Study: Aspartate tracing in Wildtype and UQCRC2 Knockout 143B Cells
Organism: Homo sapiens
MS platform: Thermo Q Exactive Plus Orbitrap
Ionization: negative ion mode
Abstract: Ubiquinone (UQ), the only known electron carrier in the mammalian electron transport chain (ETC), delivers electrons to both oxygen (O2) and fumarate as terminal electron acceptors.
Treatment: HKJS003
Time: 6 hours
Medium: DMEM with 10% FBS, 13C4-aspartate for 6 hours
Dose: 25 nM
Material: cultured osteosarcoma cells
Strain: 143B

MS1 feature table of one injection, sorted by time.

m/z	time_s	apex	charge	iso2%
670.283	276	5.9e4	-	-
700.287	276	4.2e4	-	-
126.091	276	3.3e4	-	-
180.102	276	2.3e4	-	-
481.178	276	6.1e4	1	-
461.201	276	3.2e4	-	-
244.099	277	8.6e4	1	-
430.194	277	6.9e4	1	-
218.084	277	6.1e4	-	-
254.079	277	5.1e4	-	-
218.080	277	4.4e4	-	-
100.002	277	3.3e4	-	-
116.933	277	3.1e4	-	-
330.086	277	2.9e4	-	-
400.054	279	9.6e4	1	-
221.110	279	4.3e4	-	-
322.076	280	2.5e5	1	2
112.050	280	1.2e5	-	-
157.128	280	7.8e4	-	-
407.146	280	7.4e4	-	-
157.115	280	7.2e4	-	-
262.067	280	6.4e4	-	-
133.049	280	6.3e4	-	-
204.087	280	6.0e4	-	-
147.084	280	4.6e4	-	-
108.020	280	3.8e4	-	-
79.956	280	3.8e4	-	-
112.970	280	3.1e4	-	-
125.034	280	2.6e4	-	-
99.080	280	2.4e4	-	-
303.080	280	1.2e5	-	-
139.006	282	7.3e4	-	-
307.112	282	4.8e4	-	-
125.899	282	4.6e4	-	-
186.157	282	3.2e4	-	-
99.018	282	3.1e4	-	-
84.989	282	2.7e4	-	-
170.089	282	2.5e4	-	-
392.068	282	3.3e4	-	-
134.035	283	3.9e4	-	-
136.050	283	3.5e4	-	-
150.066	283	3.4e4	-	-
124.006	283	3.1e4	-	-
93.000	283	2.4e4	-	-
123.080	284	3.5e4	-	-
96.976	284	3.3e4	-	-
107.043	284	3.1e4	-	-
93.036	284	2.9e4	-	-
113.034	284	2.7e4	-	-
136.890	284	2.4e4	-	-
405.163	285	1.2e5	1	-
146.044	286	1.6e5	-	-
165.068	286	2.8e4	-	-
130.050	287	2.0e5	-	-
148.047	287	5.3e4	-	-
125.899	287	5.3e4	-	-
385.070	287	5.2e4	-	-
149.059	287	3.3e4	-	-
142.094	287	2.7e4	-	-
391.125	288	2.4e4	-	-
375.159	289	1.3e5	-	-
144.029	289	1.1e5	-	-
181.086	289	4.1e4	-	-
369.129	289	2.4e4	1	-
351.132	289	2.0e5	1	2
284.030	289	2.5e4	-	-
216.087	290	2.2e5	-	-
204.063	290	9.1e4	-	-
157.128	290	7.7e4	-	-
338.036	290	7.4e4	-	-
353.115	290	7.2e4	1	-
238.001	290	3.7e4	-	-
72.008	290	3.6e4	-	-
184.097	290	3.5e4	-	-
344.146	290	3.0e4	-	-
179.070	290	2.7e4	-	-
82.953	292	2.0e5	-	-
182.053	292	6.1e4	-	-
164.063	292	6.0e4	-	-
163.039	292	4.0e4	-	-
108.020	292	3.8e4	-	-
93.030	292	3.0e4	-	-
376.162	292	2.6e4	-	-
249.049	293	9.8e4	-	-
116.933	293	2.4e4	-	-
172.097	293	2.4e4	-	-
275.049	295	2.3e4	-	-
82.953	296	2.3e5	-	-
130.094	296	1.5e5	-	-
157.129	296	6.5e4	-	-
343.072	296	5.5e4	1	-
172.060	296	5.1e4	-	-
108.020	296	3.9e4	-	-
127.896	296	3.0e4	-	-
111.080	296	3.0e4	-	-
165.091	296	2.7e4	-	-
144.065	297	5.0e4	-	-
288.120	297	4.0e4	-	-
165.054	297	2.6e4	-	-
177.091	297	2.6e4	-	-
